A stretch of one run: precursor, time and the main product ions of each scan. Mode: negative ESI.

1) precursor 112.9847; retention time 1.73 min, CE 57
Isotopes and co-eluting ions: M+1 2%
<20%: 112.985
>20%: 68.995

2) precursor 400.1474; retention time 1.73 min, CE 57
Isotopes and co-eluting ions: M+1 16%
>20%: 73.024; 133.049; 162.011; 363.910

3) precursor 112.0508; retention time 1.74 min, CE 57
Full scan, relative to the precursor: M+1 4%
<20%: 59.172; 73.680; 93.772
>20%: 112.051

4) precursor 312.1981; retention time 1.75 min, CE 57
<20%: 92.024; 107.035; 134.022; 134.077; 266.090
>20%: 134.047

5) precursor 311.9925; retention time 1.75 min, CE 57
<20%: 52.581; 58.511; 58.649; 103.440; 107.035; 110.218; 167.321; 266.086
>20%: 134.046

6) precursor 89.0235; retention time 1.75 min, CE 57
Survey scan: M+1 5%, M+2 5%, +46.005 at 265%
<20%: 51.873; 67.321; 74.132; 80.459
>20%: 89.023

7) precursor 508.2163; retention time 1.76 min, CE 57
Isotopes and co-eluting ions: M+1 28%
>20%: 68.995; 70.524; 73.717; 170.810; 184.767; 241.119

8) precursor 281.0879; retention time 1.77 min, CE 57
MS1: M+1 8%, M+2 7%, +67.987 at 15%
>20%: 80.964; 188.851; 235.082; 237.940

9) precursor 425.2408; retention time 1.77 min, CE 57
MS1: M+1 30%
<20%: 65.729; 68.696; 76.563; 121.125; 182.385
>20%: 159.331; 165.693; 289.855; 302.560; 425.240

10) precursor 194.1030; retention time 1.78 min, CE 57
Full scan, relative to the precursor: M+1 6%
>20%: 72.520; 93.641; 96.287; 109.331; 143.513; 150.055; 175.901

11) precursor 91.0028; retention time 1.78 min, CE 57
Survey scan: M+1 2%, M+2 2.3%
>20%: 86.642; 88.998

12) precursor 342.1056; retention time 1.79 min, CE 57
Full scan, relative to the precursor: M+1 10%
<20%: 62.207; 100.989
>20%: 75.008

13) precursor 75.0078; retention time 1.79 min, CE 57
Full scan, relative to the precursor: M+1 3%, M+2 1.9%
<20%: 61.973; 71.605; 72.992
>20%: 75.008

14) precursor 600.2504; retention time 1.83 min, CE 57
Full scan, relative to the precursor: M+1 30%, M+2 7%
>20%: 62.968; 114.055; 345.263; 600.250

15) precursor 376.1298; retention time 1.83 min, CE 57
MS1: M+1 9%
<20%: 89.075; 115.046; 362.177; 364.968
>20%: 61.987

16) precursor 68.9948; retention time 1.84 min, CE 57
<20%: 51.928; 54.856; 57.999; 64.800
>20%: 68.995

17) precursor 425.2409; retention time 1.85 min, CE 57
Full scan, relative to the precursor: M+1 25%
<20%: 131.025; 169.134; 380.903
>20%: 213.123; 425.243

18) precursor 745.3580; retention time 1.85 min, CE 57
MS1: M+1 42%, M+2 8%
>20%: 189.951; 309.780; 610.038; 745.361

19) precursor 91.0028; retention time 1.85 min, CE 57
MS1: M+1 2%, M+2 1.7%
>20%: 67.150; 88.775

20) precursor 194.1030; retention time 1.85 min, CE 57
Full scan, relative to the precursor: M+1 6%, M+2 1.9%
>20%: 54.368; 57.971; 79.712; 138.532; 146.428; 186.100

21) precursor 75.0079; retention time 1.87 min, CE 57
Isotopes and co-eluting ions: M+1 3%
<20%: 63.164; 72.443; 72.992
>20%: 75.008

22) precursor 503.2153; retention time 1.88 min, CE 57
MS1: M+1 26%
>20%: 127.050; 131.038; 241.063; 275.102; 457.099

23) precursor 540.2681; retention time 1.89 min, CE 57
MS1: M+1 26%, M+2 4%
>20%: 60.965; 168.992; 312.157; 345.138

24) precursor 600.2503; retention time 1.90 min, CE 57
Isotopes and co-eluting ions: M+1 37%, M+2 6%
>20%: 55.235; 86.475; 93.265; 94.652; 105.404; 302.559; 349.728; 542.714; 600.248

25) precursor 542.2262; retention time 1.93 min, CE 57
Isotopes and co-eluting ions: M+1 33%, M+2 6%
>20%: 59.964; 65.011; 114.868; 227.104; 314.116

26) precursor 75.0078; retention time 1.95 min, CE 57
<20%: 72.992
>20%: 75.008

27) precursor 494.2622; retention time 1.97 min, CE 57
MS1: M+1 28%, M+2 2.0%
<20%: 80.889; 127.021; 285.333; 370.911
>20%: 116.071; 256.251; 282.218; 494.266

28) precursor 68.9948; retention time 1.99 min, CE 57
<20%: 59.261; 59.483; 63.996
>20%: 68.995

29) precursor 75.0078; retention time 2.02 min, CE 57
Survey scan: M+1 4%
<20%: 60.782; 62.883; 63.277
>20%: 75.008

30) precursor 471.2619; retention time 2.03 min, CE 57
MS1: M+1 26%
<20%: 117.148; 181.093
>20%: 227.140; 471.264

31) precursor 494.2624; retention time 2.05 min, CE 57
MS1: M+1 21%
>20%: 51.420; 55.515; 87.784; 104.217; 109.779; 146.748; 146.785; 159.744; 225.077; 336.160; 494.266

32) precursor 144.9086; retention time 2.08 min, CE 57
<20%: 50.298; 57.333; 79.487
>20%: 80.964

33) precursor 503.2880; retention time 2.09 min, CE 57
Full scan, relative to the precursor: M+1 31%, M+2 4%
<20%: 52.080; 183.150
>20%: 503.288

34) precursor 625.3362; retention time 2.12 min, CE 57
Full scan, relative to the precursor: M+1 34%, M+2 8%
>20%: 55.712; 57.069; 194.277; 575.887; 625.339

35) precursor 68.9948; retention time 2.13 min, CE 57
<20%: 51.911; 53.015; 57.796
>20%: 68.995

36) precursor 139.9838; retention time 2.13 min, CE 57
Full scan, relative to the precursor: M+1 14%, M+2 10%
<20%: 76.022; 98.074
>20%: 95.934; 139.984

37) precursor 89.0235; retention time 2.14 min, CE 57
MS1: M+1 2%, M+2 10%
<20%: 57.184; 57.993; 60.498; 67.560; 69.103; 69.561
>20%: 89.024

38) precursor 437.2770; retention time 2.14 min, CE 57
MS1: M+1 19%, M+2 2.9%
>20%: 154.888; 162.953; 298.674; 303.277; 334.210; 437.278

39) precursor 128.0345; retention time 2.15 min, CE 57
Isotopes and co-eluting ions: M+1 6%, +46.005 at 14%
<20%: 55.302
>20%: 128.035

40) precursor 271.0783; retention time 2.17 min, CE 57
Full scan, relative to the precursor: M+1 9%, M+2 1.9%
>20%: 55.431; 77.314; 78.928; 91.775; 137.233; 170.616; 179.469

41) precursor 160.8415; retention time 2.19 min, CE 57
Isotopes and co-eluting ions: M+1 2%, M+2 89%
<20%: 160.801; 160.866; 160.874
>20%: 160.841

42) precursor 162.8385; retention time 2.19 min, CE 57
<20%: 162.806; 162.882
>20%: 162.839

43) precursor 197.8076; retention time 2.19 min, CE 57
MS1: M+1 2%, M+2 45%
<20%: 162.798; 162.871
>20%: 160.841; 162.839; 197.808

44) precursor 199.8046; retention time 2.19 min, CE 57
<20%: 70.970; 104.936; 112.988; 162.804; 162.882; 164.800; 188.216
>20%: 162.838; 164.836; 199.805

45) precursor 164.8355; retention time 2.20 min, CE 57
<20%: 164.793; 164.869
>20%: 164.836

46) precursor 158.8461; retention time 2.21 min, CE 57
<20%: 78.046
>20%: 158.846

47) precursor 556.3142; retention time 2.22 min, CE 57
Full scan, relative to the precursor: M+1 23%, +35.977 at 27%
<20%: 57.335; 57.392; 63.151; 115.003; 138.727
>20%: 169.591; 217.135; 556.314

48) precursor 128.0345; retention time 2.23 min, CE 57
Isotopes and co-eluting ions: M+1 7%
>20%: 128.035

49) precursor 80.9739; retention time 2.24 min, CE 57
>20%: 56.158; 57.692

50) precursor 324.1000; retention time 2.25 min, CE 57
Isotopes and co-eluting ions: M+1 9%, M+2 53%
>20%: 56.286; 67.904; 84.750; 145.628; 179.460; 247.404; 288.122

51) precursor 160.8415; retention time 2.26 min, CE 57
<20%: 50.010
>20%: 160.842

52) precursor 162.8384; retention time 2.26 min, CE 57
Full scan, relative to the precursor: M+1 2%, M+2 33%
<20%: 84.006; 112.037
>20%: 162.839

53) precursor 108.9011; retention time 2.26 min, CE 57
<20%: 61.998; 69.447; 82.030; 104.198
>20%: 108.901

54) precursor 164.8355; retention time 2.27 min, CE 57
<20%: 67.089
>20%: 164.836

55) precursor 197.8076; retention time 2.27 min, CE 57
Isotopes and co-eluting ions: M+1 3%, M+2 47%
<20%: 160.809; 162.805; 162.880
>20%: 160.841; 162.839; 197.808

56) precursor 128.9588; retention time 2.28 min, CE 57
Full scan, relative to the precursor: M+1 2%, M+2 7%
>20%: 70.813; 89.807; 99.257; 108.901; 115.418; 124.708

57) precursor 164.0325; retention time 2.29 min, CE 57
<20%: 91.054; 147.014
>20%: 72.008; 147.044

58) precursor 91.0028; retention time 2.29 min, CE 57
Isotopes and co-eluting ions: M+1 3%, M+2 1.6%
>20%: 59.756; 60.710

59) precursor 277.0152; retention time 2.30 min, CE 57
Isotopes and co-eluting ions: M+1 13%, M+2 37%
<20%: 104.932; 142.065; 277.014
>20%: 116.050; 203.082

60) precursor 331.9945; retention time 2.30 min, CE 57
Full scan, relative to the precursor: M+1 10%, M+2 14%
<20%: 136.015
>20%: 147.044; 164.071; 248.033

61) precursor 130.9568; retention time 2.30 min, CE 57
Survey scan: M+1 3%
>20%: 53.487; 54.819; 62.527; 68.108; 81.454; 124.093

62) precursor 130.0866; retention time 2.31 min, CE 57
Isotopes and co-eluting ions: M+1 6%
<20%: 71.211
>20%: 130.087

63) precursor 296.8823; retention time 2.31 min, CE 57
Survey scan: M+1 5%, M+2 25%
<20%: 63.991; 87.504; 109.383; 163.411; 166.610; 193.704
>20%: 128.959

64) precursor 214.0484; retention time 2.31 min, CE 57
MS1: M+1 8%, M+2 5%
<20%: 113.035; 125.035; 130.056; 130.111; 184.073; 196.072
>20%: 130.087

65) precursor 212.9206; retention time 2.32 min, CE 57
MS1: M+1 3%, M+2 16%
<20%: 68.074; 104.934; 113.079; 166.115; 183.212
>20%: 128.959

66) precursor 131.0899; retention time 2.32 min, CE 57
<20%: 53.233; 54.596
>20%: 131.090

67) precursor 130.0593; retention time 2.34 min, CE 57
>20%: 69.098; 84.081; 130.062

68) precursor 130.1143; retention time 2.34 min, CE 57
>20%: 84.081; 113.060

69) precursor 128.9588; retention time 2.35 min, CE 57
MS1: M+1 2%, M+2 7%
>20%: 68.972; 80.723; 85.358; 96.993

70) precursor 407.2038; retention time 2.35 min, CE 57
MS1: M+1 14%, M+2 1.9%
<20%: 109.976; 114.055; 286.312; 339.158
>20%: 227.140

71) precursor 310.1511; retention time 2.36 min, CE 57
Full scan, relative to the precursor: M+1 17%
>20%: 59.013; 89.023; 106.302

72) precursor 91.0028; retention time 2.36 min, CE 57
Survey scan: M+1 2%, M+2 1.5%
>20%: 54.212; 57.407; 58.513; 60.944

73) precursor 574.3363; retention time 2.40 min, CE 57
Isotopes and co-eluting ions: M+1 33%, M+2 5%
>20%: 51.049; 114.055; 276.170; 574.338

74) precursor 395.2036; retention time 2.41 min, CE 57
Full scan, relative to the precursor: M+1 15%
<20%: 78.007; 310.968
>20%: 171.150; 215.139

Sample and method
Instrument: Thermo Q Exactive HF hybrid Orbitrap
Preparation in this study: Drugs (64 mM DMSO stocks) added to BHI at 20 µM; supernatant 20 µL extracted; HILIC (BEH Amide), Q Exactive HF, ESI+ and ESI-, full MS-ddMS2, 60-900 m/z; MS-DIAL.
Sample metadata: dose: 20 µM; material: bacterial growth medium; medium: Brain Heart Infusion; treatment: Ranitidinehydrochloride; run type: medium control
Title: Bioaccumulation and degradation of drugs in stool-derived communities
